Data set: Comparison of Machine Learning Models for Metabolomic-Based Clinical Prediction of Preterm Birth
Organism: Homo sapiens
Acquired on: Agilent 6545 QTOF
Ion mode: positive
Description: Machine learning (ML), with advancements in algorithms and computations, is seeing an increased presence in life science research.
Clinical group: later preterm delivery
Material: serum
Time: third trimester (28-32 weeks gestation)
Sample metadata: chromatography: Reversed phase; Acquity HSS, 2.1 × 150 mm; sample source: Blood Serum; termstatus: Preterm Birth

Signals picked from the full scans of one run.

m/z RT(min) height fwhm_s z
337.124 6.01 1.4e3 4 -
262.141 6.01 7.2e2 3 -
217.081 6.01 6.7e2 8 -
595.327 6.02 7.7e2 8 -
125.541 6.02 6.3e2 5 -
669.400 6.03 1.4e3 7 -
318.130 6.03 6.2e2 4 -
464.289 6.03 1.6e3 9 1
283.114 6.03 1.4e3 4 -
265.187 6.03 8.7e2 3 -
295.150 6.04 1.5e3 4 -
149.023 6.05 9.8e2 3 -
203.104 6.06 3.6e3 3 1
295.189 6.06 2.2e3 4 -
177.148 6.06 6.5e2 3 -
341.155 6.07 1.2e3 7 -
713.426 6.08 6.2e2 8 -
261.107 6.08 9.5e2 6 -
167.106 6.08 6.5e2 4 -
368.208 6.09 1.1e3 9 -
387.198 6.09 9.5e2 5 -
247.153 6.09 2.0e3 5 -
235.130 6.09 1.9e3 10 -
143.054 6.09 1.4e3 4 -
111.080 6.09 1.3e3 4 -
223.093 6.09 1.2e3 4 -
291.117 6.10 2.7e3 4 -
163.567 6.10 2.4e3 5 2
285.100 6.10 1.1e3 4 -
317.192 6.10 1.5e3 3 -
313.161 6.10 1.2e3 8 -
257.135 6.10 7.1e2 10 -
257.117 6.11 6.5e2 4 -
287.146 6.13 1.3e3 5 -
239.088 6.13 2.6e3 3 -
172.133 6.13 7.8e2 4 -
390.221 6.14 1.0e3 7 2
124.112 6.14 6.3e2 3 -
192.100 6.14 2.1e3 3 -
255.120 6.14 1.3e3 5 -
253.140 6.14 1.1e3 8 -
433.239 6.14 8.7e2 12 -
231.060 6.14 6.9e2 3 -
295.114 6.15 1.2e3 6 -
141.554 6.16 1.9e3 4 -
185.116 6.16 1.4e3 4 -
315.177 6.16 2.8e3 4 1
287.181 6.16 1.7e3 6 -
293.135 6.18 1.5e3 4 -
164.107 6.18 7.4e2 4 -
339.176 6.18 7.5e2 7 -
412.234 6.19 9.0e2 7 -
208.094 6.19 8.3e2 3 -
254.971 6.19 7.0e2 4 -
477.265 6.20 1.2e3 9 -
211.094 6.20 3.7e3 3 1
233.075 6.20 1.4e3 4 -
134.546 6.20 1.4e3 4 -
227.059 6.20 8.5e2 4 -
232.989 6.20 7.8e2 3 -
347.158 6.20 6.9e2 3 -
171.101 6.21 8.4e2 5 -
434.246 6.21 6.6e2 8 -
312.177 6.22 7.7e2 4 -
318.130 6.22 8.6e2 4 -
125.541 6.22 6.2e2 4 -
233.114 6.23 1.4e3 11 -
361.218 6.24 9.0e2 3 -
302.231 6.25 4.3e3 3 1
241.140 6.25 9.1e2 5 -
305.135 6.26 1.7e3 5 -
237.109 6.26 2.7e3 4 1
521.291 6.27 1.2e3 8 -
341.191 6.27 1.2e3 3 -
180.048 6.29 1.1e3 3 -
359.202 6.29 1.3e3 4 -
205.083 6.30 3.4e3 3 -
355.171 6.30 6.5e2 4 -
267.120 6.31 3.7e3 4 1
264.156 6.31 1.8e3 4 1
639.390 6.32 4.2e3 8 1
303.119 6.32 3.7e3 4 -
281.135 6.32 3.2e3 4 -
105.033 6.32 1.2e3 4 -
239.124 6.32 9.7e2 5 -
227.126 6.32 6.9e2 14 -
223.093 6.33 2.0e3 4 -
285.166 6.33 1.1e3 4 -
179.104 6.33 7.0e2 6 -
242.174 6.34 1.6e3 3 -
565.317 6.34 1.1e3 9 1
302.031 6.34 6.8e2 3 -
241.104 6.34 6.4e2 5 -
303.083 6.34 2.5e3 3 1
341.156 6.35 4.5e3 4 1
261.109 6.35 1.7e3 4 -
499.249 6.35 1.2e3 4 -
247.094 6.35 8.2e2 4 -
326.981 6.35 9.2e2 4 -
323.145 6.35 6.3e2 21 -
684.419 6.36 6.2e2 7 -
363.215 6.36 1.1e3 3 -
683.416 6.37 2.2e3 8 -
353.203 6.37 1.8e3 8 2
209.114 6.39 2.9e3 5 1
230.174 6.39 1.3e3 3 -
279.156 6.39 8.2e2 25 -
222.146 6.39 3.8e3 8 1
212.164 6.39 1.6e3 3 -
375.216 6.40 2.2e3 9 -
609.343 6.40 1.0e3 8 1
727.442 6.40 9.7e2 8 -
403.228 6.40 8.8e2 4 -
299.145 6.40 8.4e2 6 -
197.115 6.40 7.0e2 6 -
292.189 6.40 6.2e2 4 -
235.094 6.40 1.5e3 4 -
190.086 6.41 6.9e2 4 -
375.717 6.42 8.1e2 7 -
252.122 6.44 2.5e3 4 -
134.096 6.45 2.2e3 4 -
389.249 6.45 1.9e3 7 -
342.106 6.45 9.7e2 4 -
329.156 6.45 8.0e2 8 -
653.369 6.45 7.2e2 8 -
293.135 6.45 2.2e3 8 1
122.096 6.45 1.2e3 4 -
243.156 6.46 4.2e3 4 1
251.124 6.46 1.2e3 6 -
105.033 6.46 6.6e2 3 -
397.229 6.46 1.9e3 8 2
195.098 6.47 9.8e2 4 -
309.129 6.47 1.1e3 5 -
433.275 6.48 2.1e3 7 -
341.192 6.48 1.2e3 4 -
107.085 6.48 6.3e2 15 -
246.242 6.48 1.4e3 4 -
419.242 6.49 1.7e3 9 -
241.104 6.49 8.8e2 4 -
447.254 6.49 6.3e2 6 -
367.135 6.50 4.4e3 4 1
192.107 6.52 8.9e2 13 -
478.305 6.52 7.6e2 8 -
419.743 6.52 7.4e2 6 -
339.176 6.52 1.5e3 5 1
214.143 6.52 6.9e2 4 -
439.191 6.52 5.9e2 3 -
302.031 6.53 8.7e2 4 -
477.302 6.53 3.8e3 8 -
216.195 6.53 1.1e3 4 -
314.231 6.53 9.1e2 5 -
441.255 6.55 1.3e3 8 2
219.174 6.55 9.9e2 4 -
219.097 6.55 7.6e2 5 -
157.122 6.55 7.5e2 3 -
463.268 6.56 9.8e2 8 -
382.206 6.56 6.7e2 8 -
404.219 6.56 6.2e2 9 -
237.145 6.57 2.4e3 10 1
178.099 6.57 1.2e3 3 -
235.094 6.58 1.3e3 4 -
521.328 6.58 4.6e3 9 1
227.104 6.59 3.2e3 4 1
216.099 6.59 1.4e3 3 -
122.096 6.59 1.3e3 5 -
121.089 6.60 2.5e3 3 -
277.176 6.60 1.0e3 3 -
253.141 6.60 1.4e3 6 -
241.140 6.61 8.0e2 7 -
267.120 6.61 2.3e3 4 1
566.357 6.61 1.3e3 9 -
236.161 6.61 1.0e3 3 -
263.124 6.62 1.5e3 7 -
485.281 6.62 7.3e2 8 2
233.115 6.62 4.1e3 4 1
243.159 6.62 3.6e3 4 1
150.062 6.62 1.1e3 4 -
171.138 6.62 8.1e2 4 -
213.043 6.62 7.0e2 3 -
261.169 6.63 3.7e3 4 1
170.575 6.63 2.5e3 3 2
287.182 6.63 2.1e3 9 -
157.084 6.63 6.9e2 38 -
331.208 6.63 3.6e3 6 1
305.133 6.63 2.2e3 4 1
299.116 6.63 8.2e2 3 -
214.143 6.64 8.6e2 4 -
352.172 6.65 2.4e3 3 1
285.129 6.66 6.0e2 6 -
369.142 6.67 6.0e2 3 -
610.383 6.67 1.4e3 8 -
310.197 6.67 1.2e3 4 -
241.177 6.68 1.2e3 3 -
257.135 6.69 1.3e3 5 -
331.150 6.69 7.4e2 5 -
653.406 6.69 4.7e3 8 1
321.129 6.69 6.2e2 3 -
311.145 6.70 9.1e2 12 -
183.101 6.71 7.2e2 14 -
285.166 6.71 3.2e3 6 1
313.161 6.71 2.7e3 6 1
375.233 6.72 3.1e3 5 1
360.211 6.73 2.4e3 8 2
271.114 6.73 1.9e3 5 -
223.130 6.73 7.4e2 4 -
697.432 6.74 2.8e3 9 1
238.142 6.74 7.8e2 5 -
208.133 6.75 2.8e3 4 1
207.098 6.75 1.4e3 4 -
535.307 6.75 7.7e2 14 -
741.458 6.76 1.4e3 9 1
382.223 6.76 3.3e3 8 1
301.161 6.76 2.2e3 6 -
340.210 6.77 1.8e3 4 -
406.218 6.77 1.4e3 9 1
269.171 6.77 1.6e3 4 -
147.030 6.77 7.2e2 46 -
404.738 6.78 1.2e3 8 -
382.725 6.78 1.2e3 9 -
579.333 6.78 9.4e2 11 -
199.132 6.78 6.0e2 4 -
419.259 6.78 1.8e3 5 1
158.154 6.78 8.6e2 5 -
227.126 6.78 8.3e2 4 -
148.562 6.78 8.2e2 3 -
247.129 6.78 6.9e2 14 -
329.192 6.79 3.5e3 7 -
237.145 6.79 2.2e3 5 -
261.108 6.79 1.2e3 3 -
257.171 6.79 6.3e2 4 -
237.109 6.80 1.7e3 8 -
334.236 6.80 1.3e3 4 1
623.359 6.80 8.9e2 10 1
112.059 6.80 6.2e2 4 -
431.259 6.81 5.9e2 9 -
404.237 6.82 3.1e3 9 -
123.080 6.82 6.9e2 15 -
393.245 6.82 6.6e2 8 -
142.122 6.82 6.4e2 4 -
249.145 6.82 2.1e3 4 -
785.484 6.82 7.9e2 9 -
178.123 6.82 6.5e2 5 -
210.146 6.83 1.0e3 3 -
200.104 6.83 6.8e2 3 -
426.250 6.83 2.6e3 9 1
277.104 6.83 1.6e3 4 -
68.993 6.83 1.4e3 76 -
292.189 6.84 1.2e3 5 1
126.548 6.84 1.2e3 4 -
448.764 6.84 1.0e3 7 -
155.106 6.84 9.7e2 5 -
217.081 6.84 8.8e2 4 -
339.176 6.84 8.5e2 6 -
667.385 6.84 7.0e2 9 -
345.187 6.84 1.8e3 5 -
205.119 6.84 8.2e2 6 -
463.285 6.84 8.1e2 8 -
425.212 6.84 7.2e2 4 -
211.596 6.85 8.8e2 5 -
585.268 6.85 7.9e2 3 1
219.174 6.85 1.3e3 3 -
426.751 6.85 1.1e3 9 -
247.153 6.85 6.7e2 3 -
475.286 6.85 6.2e2 9 -
271.189 6.85 6.1e2 3 -
448.263 6.86 2.3e3 8 1
107.967 6.86 8.6e2 57 -
177.089 6.86 6.9e2 5 -
470.276 6.87 1.6e3 9 2
367.201 6.87 5.9e2 9 -
277.140 6.88 2.0e3 6 1
389.213 6.88 1.7e3 7 -
315.176 6.89 7.5e2 4 -
492.790 6.89 6.7e2 7 -
373.218 6.90 2.4e3 7 1
337.124 6.90 1.8e3 4 1
264.158 6.90 1.2e3 4 -
328.180 6.90 7.4e2 5 -
519.312 6.90 6.8e2 8 -
263.161 6.91 2.1e3 5 -
492.289 6.91 1.3e3 9 -
514.302 6.91 9.2e2 9 2
411.227 6.91 8.0e2 9 2
267.156 6.91 7.1e2 3 -
301.198 6.92 1.6e3 6 -
295.070 6.92 9.5e2 3 -
473.234 6.92 6.2e2 4 -
271.151 6.92 1.4e3 4 -
238.144 6.92 1.3e3 4 -
167.065 6.92 1.0e3 5 -
326.051 6.92 7.7e2 6 -
133.051 6.92 7.3e2 5 -
323.146 6.92 6.5e2 12 -
230.175 6.92 6.3e2 5 -
157.123 6.93 4.4e3 4 1
302.044 6.93 1.6e3 4 -
195.138 6.93 1.4e3 4 -
355.171 6.93 6.8e2 5 -
203.127 6.93 3.6e3 3 1
153.091 6.93 2.6e3 4 -
471.192 6.93 2.5e3 3 1
433.240 6.93 1.0e3 9 -
645.313 6.93 1.0e3 2 -
332.068 6.93 9.0e2 4 -
310.086 6.93 8.1e2 4 -
91.054 6.93 7.4e2 5 -
202.120 6.93 6.8e2 4 -
563.338 6.93 5.9e2 10 -
132.549 6.94 3.7e3 4 -
490.274 6.94 2.0e3 2 1
112.036 6.94 1.9e3 4 -
107.086 6.94 1.8e3 4 -
465.176 6.94 1.8e3 3 1
287.080 6.94 1.7e3 4 -
458.158 6.94 1.7e3 2 -
298.073 6.94 1.5e3 4 -
459.164 6.94 8.7e2 3 -
162.068 6.94 8.6e2 4 -
282.101 6.94 2.2e3 4 -
135.080 6.94 1.8e3 4 -
288.154 6.94 1.8e3 3 -
198.185 6.94 1.5e3 3 -
149.540 6.94 7.6e2 4 -
97.101 6.94 6.6e2 3 -
142.056 6.95 2.3e3 4 -
180.174 6.95 7.8e2 3 -
209.117 6.95 2.3e3 4 -
241.119 6.95 1.6e3 3 -
558.327 6.95 5.9e2 8 2
223.094 6.96 2.6e3 4 -
536.315 6.96 6.9e2 9 -
251.161 6.97 2.1e3 13 -
163.039 6.97 1.4e3 4 -
417.244 6.97 1.3e3 8 -
158.154 6.97 1.2e3 4 -
217.046 6.97 9.6e2 4 -
423.197 6.98 1.8e3 4 1
455.253 6.98 6.0e2 7 -
355.208 6.98 1.5e3 3 -
283.114 6.98 9.2e2 4 -
279.038 6.99 1.0e3 4 -
193.120 7.00 4.1e3 7 1
477.265 7.00 9.0e2 5 2
337.161 7.00 2.4e3 4 1
316.247 7.00 6.0e2 3 -
461.270 7.01 9.8e2 8 -
324.213 7.01 9.5e2 4 -
265.104 7.01 3.7e3 3 1
89.507 7.01 2.3e3 76 -
142.976 7.02 7.8e2 13 -
237.109 7.03 2.8e3 4 -
295.114 7.03 1.8e3 4 -
186.148 7.05 1.4e3 3 -
173.165 7.05 1.2e3 3 -
337.197 7.05 6.2e2 4 -
483.254 7.05 8.7e2 4 -
447.291 7.05 7.2e2 7 -
505.296 7.05 6.2e2 9 -
233.114 7.06 1.7e3 9 -
491.317 7.06 8.2e2 8 -
535.343 7.06 1.8e3 8 1
119.086 7.06 6.3e2 4 -
265.140 7.07 1.3e3 13 -
383.202 7.07 6.5e2 7 -
236.161 7.08 3.4e3 8 -
292.151 7.08 3.0e3 3 -
579.369 7.08 2.8e3 9 1
421.181 7.08 1.7e3 4 -
223.130 7.08 1.2e3 4 -
151.075 7.08 6.3e2 5 -
230.048 7.09 1.0e3 3 -
189.022 7.09 9.8e2 4 -
624.398 7.09 8.8e2 8 -
291.119 7.09 7.1e2 6 -
291.018 7.09 6.0e2 3 -
221.114 7.09 1.8e3 5 -
133.065 7.09 9.6e2 4 -
235.027 7.10 6.1e2 4 -
279.156 7.10 4.4e3 4 1
186.956 7.10 8.5e2 15 -
623.396 7.11 3.2e3 9 -
253.104 7.11 1.9e3 4 -
274.236 7.11 1.7e3 4 -
69.994 7.11 9.5e2 38 -
315.176 7.11 4.4e3 4 1
667.422 7.13 3.3e3 9 1
367.218 7.13 2.1e3 8 2
407.202 7.13 8.1e2 4 -
327.176 7.13 6.6e2 6 -
247.130 7.13 6.4e2 8 -
389.232 7.14 3.1e3 7 2
711.448 7.14 2.2e3 10 1
585.269 7.14 1.3e3 3 1
400.253 7.14 7.6e2 10 2
101.950 7.14 1.1e3 14 -
128.951 7.15 1.2e3 28 -
433.258 7.15 3.6e3 8 2
411.244 7.15 3.4e3 9 2
455.271 7.16 2.7e3 9 1
309.129 7.16 1.5e3 3 -
